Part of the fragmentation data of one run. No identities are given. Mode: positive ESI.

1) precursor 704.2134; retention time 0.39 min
Ion m/z            RelativeIntensity
145.0488           5
163.0593           12
272.0654           3
325.1133           5
353.0916           4
362.0969           31
363.0983           4
365.1054           100
366.1090           7

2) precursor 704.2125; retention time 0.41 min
Ion m/z            RelativeIntensity
145.0493           4
163.0592           13
272.0645           3
325.1132           5
353.0912           5
362.0963           33
363.0981           3
365.1052           100
366.1083           6

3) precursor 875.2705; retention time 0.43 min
Ion m/z            RelativeIntensity
353.0917           5
362.0963           100
363.0991           7
364.0941           2
533.1534           13
533.6573           4

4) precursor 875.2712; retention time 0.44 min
Ion m/z            RelativeIntensity
353.0887           4
362.0963           100
363.0996           7
533.1541           10
533.6564           5
534.1545           2

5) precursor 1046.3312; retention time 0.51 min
Ion m/z            RelativeIntensity
163.0596           4
325.1151           7
362.0973           100
363.0955           4
364.0968           5
365.1045           14
366.1365           4
533.1555           41
533.6554           17
534.1562           4
535.1576           2

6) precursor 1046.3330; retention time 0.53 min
Ion m/z            RelativeIntensity
163.0596           6
204.0872           2
325.1137           7
343.1259           4
353.0931           2
362.0973           100
363.0988           9
365.1047           22
533.1545           50
533.6597           19
534.1568           9
534.6583           3
704.2073           2

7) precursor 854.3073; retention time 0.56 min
Ion m/z            RelativeIntensity
97.0303            2
120.0777           3
126.0491           3
138.0565           5
163.0597           4
166.0859           5
167.0878           3
168.0667           11
186.0771           7
204.0852           47
205.0917           3
247.0442           2
293.1125           3
295.0160           2
365.1050           18
365.1471           3
366.1421           21
370.0291           3
417.0676           3
511.1628           100
512.1693           18
513.1630           6

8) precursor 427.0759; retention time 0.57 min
Ion m/z            RelativeIntensity
118.0125           9
140.9834           13
158.9948           12
161.0109           11
170.0379           7
170.9957           10
177.0064           14
179.0273           10
189.0044           25
194.9994           19
198.0048           7
201.0098           10
202.0122           7
219.0191           22
237.0265           14
247.0784           9
256.0454           7
261.0281           100
279.0391           81
280.0368           16
297.0412           9
375.0663           7

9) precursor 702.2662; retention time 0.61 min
Ion m/z            RelativeIntensity
127.0400           2
145.0493           11
163.0605           37
263.0579           4
272.0624           7
281.0705           3
325.1130           11
326.1172           4
343.1192           4
344.0831           4
353.0910           14
362.0966           100
363.1078           4
364.0962           3
365.1042           27

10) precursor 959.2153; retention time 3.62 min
Ion m/z            RelativeIntensity
127.0886           3
143.1542           3
183.1491           27
185.1633           4
189.1265           8
211.1435           36
217.0873           4
228.1752           3
286.1759           100
287.1791           21
385.2470           5
610.3708           3
649.6134           4
787.8944           3
826.1404           3
858.3962           6
858.6462           4
858.9029           9
859.1901           3
859.4029           5
863.9168           4
931.4132           3

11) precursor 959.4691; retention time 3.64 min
Ion m/z            RelativeIntensity
183.1473           22
184.1529           5
189.1230           7
211.1431           36
286.1764           100
286.2202           5
287.1754           18
288.1762           6
310.2079           4
385.2478           6
386.2478           4
511.8041           3
666.9732           4
687.3044           5
788.3706           8
805.6365           4
830.6410           4
858.4230           5
858.6771           6
858.9117           8
887.9232           5
889.1993           4

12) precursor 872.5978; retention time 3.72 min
Ion m/z            RelativeIntensity
84.0827            5
86.0971            9
129.0992           5
157.1333           19
181.0597           6
183.1484           32
185.1260           6
189.1242           11
190.1232           5
211.1409           29
227.0642           7
228.1668           10
244.0905           10
286.1745           100
287.1753           14
313.1866           7
357.1761           5
385.2488           6
428.2097           9
521.7850           7
715.3923           5
779.3995           5

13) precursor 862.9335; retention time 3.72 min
Ion m/z            RelativeIntensity
86.0953            8
102.0531           9
131.1207           12
157.1331           57
183.1474           73
184.1521           26
185.1298           10
211.1453           20
228.1702           100
229.1734           26
237.1328           12
240.1350           9
244.0935           25
254.1663           13
315.1235           8
347.1171           8
428.2081           28
512.7869           11
607.8209           9
692.6541           8
711.0423           9
823.8651           8

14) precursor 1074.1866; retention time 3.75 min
Ion m/z            RelativeIntensity
87.0991            5
144.9987           5
183.1479           31
186.0691           5
189.1222           15
211.1437           11
212.1510           5
263.1685           5
286.1740           100
286.2278           5
287.1819           9
385.2440           12
643.9950           5
812.3481           5
822.4543           5
894.8716           6
896.4002           5
902.1072           7
940.7535           5
946.0654           5
954.6993           4
979.4683           5

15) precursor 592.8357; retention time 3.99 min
Ion m/z            RelativeIntensity
120.0791           57
129.1041           22
169.1316           19
181.0981           28
198.1261           26
199.1059           15
214.1276           27
217.1316           43
226.1180           100
227.1200           20
244.1656           79
245.1288           21
286.1389           16
296.1769           24
339.2014           37
341.1467           21
444.2379           50
484.7935           17
488.2153           14
507.2269           25
575.3373           14
582.3656           43

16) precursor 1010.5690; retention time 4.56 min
Ion m/z            RelativeIntensity
169.1332           58
197.1276           78
205.1164           72
252.1055           39
280.1668           94
298.1788           52
299.1769           43
313.1898           37
325.1885           100
396.2233           69
408.2218           38
426.2305           48
509.3139           71
572.3359           63
572.8372           37
577.3056           38
622.3966           56
691.3464           34
729.4083           50
792.5044           40
862.4753           63
863.4784           40

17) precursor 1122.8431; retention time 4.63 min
Ion m/z            RelativeIntensity
169.0961           37
183.1478           30
211.1441           33
217.1340           29
226.1187           100
268.1664           28
282.1783           26
318.1429           41
340.1845           21
367.2324           26
410.2391           84
411.2295           27
453.2427           50
465.2109           30
473.2344           31
480.3190           25
566.3232           41
611.3491           25
621.8624           21
776.4669           22
1037.5483          26
1038.0385          22

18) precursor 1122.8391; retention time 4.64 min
Ion m/z            RelativeIntensity
183.1515           32
198.1236           20
211.1433           66
217.1325           33
226.1185           100
245.1300           21
268.1621           22
282.1790           23
318.1437           34
324.2278           28
340.1600           27
340.1899           21
367.2350           38
410.2434           39
437.2231           28
453.2445           28
465.2139           20
473.2402           33
566.3316           40
578.2932           28
1037.5547          23
1038.0453          24

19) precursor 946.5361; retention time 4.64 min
Ion m/z            RelativeIntensity
169.1349           21
183.1492           100
185.1651           70
197.1267           24
205.1184           34
211.1448           46
213.1584           49
226.1190           46
252.1087           25
280.1634           30
298.1725           20
310.2137           47
325.1849           39
354.1754           50
448.2328           29
453.2453           41
455.2516           22
552.3115           42
762.4470           19
763.4473           18
862.4783           32
933.5126           20

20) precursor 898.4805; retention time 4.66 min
Ion m/z            RelativeIntensity
120.0812           15
169.0988           22
169.1354           13
183.1483           24
198.1245           23
209.0920           14
211.1437           37
217.1348           23
226.1189           100
227.1035           38
245.1290           36
268.1653           23
282.1786           14
340.1765           21
344.1944           18
367.2335           16
410.2368           19
436.2511           15
473.2391           25
566.3317           19
578.3049           19
692.0308           12

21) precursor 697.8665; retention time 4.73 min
Ion m/z            RelativeIntensity
115.0857           29
120.0799           41
136.0758           47
141.1011           25
181.0962           25
183.1488           75
198.1248           49
199.1082           31
211.1455           44
226.1189           100
226.1543           25
227.1026           50
231.1238           26
261.1236           27
268.1711           33
282.1759           24
318.1445           30
340.1611           35
340.1884           50
437.2182           35
453.2359           28
570.2912           38

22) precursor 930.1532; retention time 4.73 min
Ion m/z            RelativeIntensity
129.1009           21
136.0733           29
169.0988           23
183.1502           34
211.1434           36
217.1335           31
226.1180           100
227.1047           41
268.1651           39
318.1448           28
324.2261           25
340.1696           47
408.2056           23
410.2374           34
437.2231           26
453.2408           23
473.2413           28
566.3257           34
677.4394           20
692.3827           23
776.4763           20
925.4854           38

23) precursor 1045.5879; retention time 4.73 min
Ion m/z            RelativeIntensity
129.1021           21
136.0745           24
169.0979           18
183.1489           29
198.1229           21
211.1410           62
217.1351           17
226.1169           100
245.1293           20
268.1641           17
340.1617           23
354.1743           17
367.2315           32
368.2350           15
410.2417           28
425.2602           16
473.2345           21
480.3133           18
550.2979           15
566.3272           24
578.3066           25
776.4702           17

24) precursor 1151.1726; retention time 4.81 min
Ion m/z            RelativeIntensity
183.1479           37
211.1433           61
226.1191           100
244.1637           34
268.1659           40
318.1444           28
340.1664           39
344.1990           31
367.2326           39
410.2366           46
436.2522           30
437.2200           27
453.2447           28
465.2119           35
473.2386           43
566.3274           44
578.3008           36
584.3063           54
584.8035           42
677.3912           29
682.8658           27
776.4663           28

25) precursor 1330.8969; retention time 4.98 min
Ion m/z            RelativeIntensity
169.0948           20
183.1482           54
211.1435           42
226.1194           100
245.1302           20
268.1624           23
282.1812           22
324.2244           17
327.1654           25
356.1890           15
367.2319           20
368.2375           15
410.2382           29
436.2541           30
437.2208           16
453.2485           18
473.2370           18
480.3151           19
533.3073           16
566.3279           18
624.3723           22
1143.6403          20

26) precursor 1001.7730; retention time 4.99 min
Ion m/z            RelativeIntensity
115.0854           15
129.1014           16
136.0757           15
169.1326           17
183.1478           43
198.1225           23
211.1427           42
217.1311           14
226.1178           100
226.1553           13
227.1177           12
268.1640           14
282.1801           12
323.1698           19
340.1606           13
354.1768           12
367.2344           13
410.2366           13
436.2560           15
453.2437           17
473.2400           12
716.3511           15

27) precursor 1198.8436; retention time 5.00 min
Ion m/z            RelativeIntensity
129.1005           14
183.1483           34
198.1229           17
211.1434           42
226.1176           100
227.1173           17
244.1631           15
309.1528           17
323.1690           24
327.1658           19
339.2021           14
408.2578           16
436.2559           55
469.2767           16
511.2874           18
598.2968           23
624.3687           27
687.3779           58
687.8837           52
688.3839           18
1059.6211          24
1060.6191          14

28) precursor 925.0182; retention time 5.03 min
Ion m/z            RelativeIntensity
110.0701           18
115.0857           15
136.0756           12
183.1486           43
198.1235           20
211.1443           39
217.1328           17
226.1183           100
226.1532           12
227.1167           13
233.1273           15
245.1277           11
268.1646           12
323.1709           23
327.1667           17
339.2029           13
354.1769           17
436.2539           13
453.2439           16
507.2223           16
511.2853           12
640.3784           17

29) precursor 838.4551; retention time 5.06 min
Ion m/z            RelativeIntensity
110.0723           11
129.1027           12
136.0752           13
141.1013           15
183.1487           42
198.1218           15
211.1422           24
217.1297           19
226.1176           100
228.1308           11
233.1284           11
240.0971           11
268.1631           25
323.1716           12
327.1668           11
340.1651           20
344.1981           11
436.2520           15
453.2507           16
564.2938           10
578.2921           13
677.3958           12

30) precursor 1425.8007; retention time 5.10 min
Ion m/z            RelativeIntensity
115.0852           14
183.1483           39
211.1437           26
226.1177           100
227.1155           13
309.1581           16
323.1719           27
327.1652           15
356.1868           17
436.2525           76
437.2561           22
440.2508           18
511.2857           20
533.3104           13
598.3014           26
624.3675           33
640.3732           11
697.3633           14
721.4273           12
834.5065           14
862.4827           14
1190.4023          11

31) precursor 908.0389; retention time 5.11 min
Ion m/z            RelativeIntensity
115.0852           20
129.1011           17
136.0748           24
183.1477           66
198.1229           43
211.1424           72
217.1367           22
226.1174           100
227.1192           24
233.1255           22
242.1480           17
245.1239           15
309.1540           19
323.1718           32
327.1636           17
339.1999           17
354.1777           16
436.2539           16
448.2344           16
470.2538           15
507.2220           17
776.4568           18

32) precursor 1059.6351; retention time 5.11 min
Ion m/z            RelativeIntensity
84.0791            16
136.0745           21
183.1501           36
197.1361           14
198.1235           29
211.1439           46
226.1195           100
227.1191           13
239.1139           15
245.1274           17
268.1665           16
286.1431           14
324.2264           14
340.1570           24
342.1856           15
410.2438           20
436.2538           25
453.2426           27
473.2345           19
507.2186           19
549.3223           15
677.3954           13

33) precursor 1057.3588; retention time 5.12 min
Ion m/z            RelativeIntensity
115.0845           18
169.1337           33
181.0988           17
183.1487           29
197.1249           19
211.1445           44
217.1315           21
226.1169           100
243.1415           14
245.1320           14
268.1312           16
280.1654           20
286.1370           16
323.1728           27
340.1609           16
381.2152           16
410.2338           19
436.2509           24
454.2318           15
511.2897           17
624.3644           23
905.5007           14

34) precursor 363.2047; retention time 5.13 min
Ion m/z            RelativeIntensity
183.0686           15
201.0808           13
219.0890           24
220.0921           2
237.0996           100
238.1049           12
255.1169           9
260.1158           2
346.2029           2
363.2028           6

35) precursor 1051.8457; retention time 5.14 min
Ion m/z            RelativeIntensity
155.1169           22
169.1326           21
183.1484           44
197.1291           25
198.1261           16
203.1205           21
211.1442           29
212.1422           12
226.1183           100
242.1517           14
252.1101           12
323.1709           31
327.1646           22
354.1739           27
436.2552           23
453.2472           18
470.2441           15
511.2823           19
572.3285           12
598.3039           30
788.4175           12
862.4736           15

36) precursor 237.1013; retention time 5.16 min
Ion m/z            RelativeIntensity
71.9511            3
110.0308           2
128.9785           2
150.9570           2
159.0269           2
164.0281           2
167.0215           2
173.0686           2
179.0874           2
181.0392           3
183.0671           13
199.1499           3
201.0790           16
202.0886           2
211.1015           2
219.0890           23
220.0912           5
237.1003           100

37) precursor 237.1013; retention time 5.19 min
Ion m/z            RelativeIntensity
119.0007           2
119.0515           3
154.9321           3
160.9906           2
178.1254           7
180.9749           2
183.0672           10
196.0914           2
201.0806           9
202.0884           3
219.0893           17
220.0885           6
237.1003           100

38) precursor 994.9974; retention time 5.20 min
Ion m/z            RelativeIntensity
183.1483           43
197.1270           12
198.1242           15
211.1449           45
226.1187           100
243.1434           17
268.1274           36
286.1373           26
323.1735           25
327.1665           11
354.1750           30
356.1844           12
381.2142           26
399.2244           23
436.2557           27
448.2278           12
453.2464           11
507.2236           18
511.2876           20
624.3665           22
697.3716           14
946.5446           12

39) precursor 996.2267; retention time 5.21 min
Ion m/z            RelativeIntensity
183.1483           38
185.0898           16
198.1224           18
211.1423           50
226.1172           100
268.1284           52
286.1405           33
323.1699           31
327.1632           17
354.1765           37
371.2287           17
381.2125           29
399.2207           25
426.2481           16
436.2539           19
448.2301           15
453.2445           18
511.2885           17
598.3046           16
624.3715           32
697.3685           16
862.4774           15

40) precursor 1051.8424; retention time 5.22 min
Ion m/z            RelativeIntensity
101.0726           25
155.1189           29
169.1360           27
183.1502           30
197.1296           17
198.1233           27
203.1192           39
211.1436           63
226.1181           100
231.1143           20
309.1575           19
323.1706           26
354.1734           19
408.2646           17
421.2780           17
436.2582           25
453.2494           27
470.2370           19
507.2256           16
624.3707           31
663.4183           16
788.4141           16

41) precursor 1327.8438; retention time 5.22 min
Ion m/z            RelativeIntensity
183.1503           38
211.1436           64
226.1189           100
268.1264           55
286.1376           40
309.1571           24
323.1719           40
327.1664           26
339.2008           26
363.2005           18
371.2213           28
381.2106           72
399.2240           43
408.2592           21
436.2556           83
437.2579           19
511.2848           21
624.3652           36
697.3455           24
862.4757           22
947.5344           25
970.0459           19

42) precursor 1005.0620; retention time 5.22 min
Ion m/z            RelativeIntensity
169.1321           17
183.1485           28
198.1230           12
211.1450           19
226.1185           100
261.1205           16
268.1306           29
282.1805           11
286.1414           21
323.1704           23
327.1656           10
339.2014           11
354.1690           15
381.2085           14
399.2237           22
410.2381           24
436.2559           15
453.2466           15
507.2288           15
533.3080           15
552.3204           11
579.2997           13

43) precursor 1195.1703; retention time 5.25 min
Ion m/z            RelativeIntensity
183.1481           40
211.1434           51
226.1180           100
268.1267           52
286.1378           58
323.1704           36
327.1669           19
339.2017           20
363.2100           24
371.2264           23
381.2126           70
399.2209           52
436.2516           52
470.2425           26
487.2730           22
511.2839           28
862.4705           20
946.5363           21
1059.6187          30
1060.5850          26
1143.6489          27
1144.6583          20

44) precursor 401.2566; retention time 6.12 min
Ion m/z            RelativeIntensity
211.0992           14
229.1108           22
230.1127           3
247.0797           2
247.1208           58
248.1219           6
249.1560           7
250.1580           2
265.1319           100
266.1370           12
267.1339           3
283.1422           9

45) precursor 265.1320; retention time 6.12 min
Ion m/z            RelativeIntensity
98.9748            3
109.0288           3
127.0023           3
133.1419           3
146.0203           3
151.0093           3
152.9979           3
177.0945           3
193.0761           3
201.0789           3
211.1020           12
212.1038           7
215.0284           3
229.1099           23
247.1230           60
248.1278           11
252.1187           2
256.7693           3
265.1318           100

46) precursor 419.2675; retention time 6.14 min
Ion m/z            RelativeIntensity
211.1001           11
229.1097           26
230.1102           2
247.1210           54
248.1224           9
249.1275           2
265.1312           100
266.1357           14
283.1418           8
419.2624           3

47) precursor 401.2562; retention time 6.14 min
Ion m/z            RelativeIntensity
117.9577           2
161.9809           2
163.0704           2
211.1002           8
229.1109           31
247.1214           53
248.1252           3
249.1543           6
263.1174           2
265.1317           100
266.1381           11
283.1426           10
284.1448           2
288.1488           3
309.1648           3

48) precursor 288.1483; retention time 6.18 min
Ion m/z            RelativeIntensity
121.0227           5
130.9998           5
143.0179           5
151.0251           5
171.0009           5
173.0106           4
179.0199           4
190.9682           4
193.0153           4
208.9524           5
210.9629           5
211.1007           22
212.1042           5
229.1122           24
230.1140           5
240.0626           4
243.0690           5
247.1228           49
248.1270           8
265.1315           100
266.1371           17
283.1360           4

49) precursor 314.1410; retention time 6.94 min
Ion m/z            RelativeIntensity
122.9525           3
149.0570           7
165.0335           4
205.0133           5
205.0740           4
219.1686           7
235.0673           8
239.1319           19
240.1382           4
241.1634           4
253.0913           4
255.0987           8
257.1410           20
269.0827           4
271.0990           7
275.1528           100
276.1585           13
291.1247           6
293.1633           45
294.1683           14
309.1320           6
311.1670           4

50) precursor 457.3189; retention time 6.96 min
Ion m/z            RelativeIntensity
239.1321           18
240.1361           2
257.1427           18
258.1446           4
275.1528           100
276.1555           11
277.1856           7
293.1624           43
294.1665           7
311.1749           4

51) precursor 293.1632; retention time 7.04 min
Ion m/z            RelativeIntensity
98.9766            3
106.9868           2
112.9913           3
141.0233           3
144.0930           3
148.0906           3
184.0759           2
195.0666           3
206.0837           2
213.0388           2
223.1494           3
233.1086           2
239.1335           25
257.1437           33
258.1456           15
259.1364           3
275.1520           100
276.1571           19
276.3288           3
277.1569           4
279.1483           3
293.1635           32

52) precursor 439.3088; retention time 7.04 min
Ion m/z            RelativeIntensity
121.1011           2
123.0144           3
136.9755           3
201.1930           3
239.1325           17
257.1418           21
258.1481           5
269.0865           3
275.1519           100
275.2404           3
275.3208           2
276.1536           14
278.1819           3
293.1622           52
294.1683           8
303.1953           3
304.1180           3
311.1727           3
359.2458           2
376.9887           3
383.1567           3
391.0238           3

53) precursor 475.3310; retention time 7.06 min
Ion m/z            RelativeIntensity
121.0626           3
134.9648           2
142.9651           3
158.9765           3
172.9465           3
201.0392           2
209.0231           3
239.1308           13
257.1436           19
258.1537           3
275.1535           100
276.1561           7
277.1611           2
293.1621           50
293.2209           2
294.1736           8
311.1749           8
316.1746           2
342.2152           3
417.0396           2
457.3165           4
475.3281           2

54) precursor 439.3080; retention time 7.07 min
Ion m/z            RelativeIntensity
135.9705           6
140.0709           4
151.0103           4
157.0267           4
239.1050           5
239.1327           21
241.9722           4
257.1378           31
258.1442           9
259.0978           5
273.1317           4
275.1532           100
276.1552           17
289.0962           4
293.1633           84
294.1696           9
295.1596           4
298.1800           6
319.2194           4
334.9356           4
395.0905           5
412.0381           5

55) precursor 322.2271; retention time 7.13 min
Ion m/z            RelativeIntensity
90.0148            5
95.0857            6
99.0201            5
112.0273           12
131.0018           38
147.1134           5
149.0124           38
153.0023           6
167.0211           57
174.8475           4
215.0989           4
223.0460           52
224.0522           5
233.1044           5
267.1632           40
269.1719           5
285.1740           55
285.2393           19
286.2417           6
303.1819           100
304.1866           24
305.1852           6

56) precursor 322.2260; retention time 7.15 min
Ion m/z            RelativeIntensity
88.0179            6
107.0828           6
108.0879           6
108.9572           12
112.0328           8
131.0004           39
134.9952           8
135.0756           7
149.0126           31
149.0512           5
167.0216           44
185.0335           8
223.0467           36
237.0937           7
267.1632           17
268.1682           9
278.0308           6
285.1704           6
297.1055           6
301.1676           17
303.1841           100
304.1869           22

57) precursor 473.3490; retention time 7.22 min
Ion m/z            RelativeIntensity
112.0271           16
131.0010           23
149.0114           34
167.0229           45
211.2037           13
217.1260           44
223.0486           88
224.0506           11
226.1317           9
267.1630           20
285.1722           42
285.2420           7
303.1848           100
304.1907           12
321.1944           32
322.2250           58
322.7275           29
341.2024           8
359.2081           71
360.2210           9
377.2217           43
378.2274           14

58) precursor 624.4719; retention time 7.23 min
Ion m/z            RelativeIntensity
217.1271           9
303.1836           4
322.2267           17
322.7269           7
323.2318           3
325.2349           100
326.2388           9
331.9515           3
359.2103           5
377.2202           3
393.9728           3
413.9762           3
455.9910           2
475.9908           4
477.9904           5
540.0077           11
541.0035           2
558.0134           5
622.0286           96

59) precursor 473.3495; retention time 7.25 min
Ion m/z            RelativeIntensity
95.1024            9
112.0283           26
122.0368           7
163.1168           8
167.0234           26
217.1263           36
217.2377           14
223.0490           74
226.1329           27
267.1621           20
285.1730           42
286.1778           13
303.1840           100
304.1841           27
321.1902           16
322.2279           23
322.7281           12
323.2306           16
359.2133           60
360.2088           10
377.2202           41
473.3438           30

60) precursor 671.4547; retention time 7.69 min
Ion m/z            RelativeIntensity
190.9642           2
241.9699           3
258.8234           3
270.0728           2
297.1033           3
317.1779           72
318.1844           20
319.1954           6
320.2006           3
331.2496           3
335.1895           100
336.1931           18
337.2034           32
338.1949           3
341.1690           3
353.2053           4
355.2159           9
377.2610           3
393.2390           7
409.1894           2
546.1431           2
613.3151           2

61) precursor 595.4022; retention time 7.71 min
Ion m/z            RelativeIntensity
317.1790           83
318.1838           15
335.1889           100
336.1894           10
337.1973           3
353.1990           3

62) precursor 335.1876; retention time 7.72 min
Ion m/z            RelativeIntensity
128.9832           8
130.9969           6
140.9876           12
142.9986           10
144.9932           7
146.9983           7
153.9944           9
156.9798           8
166.9990           7
169.0198           7
174.9868           14
183.0004           8
187.0167           8
189.0046           10
204.0229           7
209.0132           10
227.0510           6
239.0579           6
317.1752           84
318.1830           25
333.1511           9
335.1888           100

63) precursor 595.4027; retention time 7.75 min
Ion m/z            RelativeIntensity
317.1784           62
318.1824           9
335.1892           100
336.1902           17
337.2160           3
353.1949           3

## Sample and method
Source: Homo sapiens
MS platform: maXis
Clinical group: healthy
Extract: methanol-water (4:1)
Method: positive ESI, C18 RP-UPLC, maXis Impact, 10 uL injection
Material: breast milk
MassIVE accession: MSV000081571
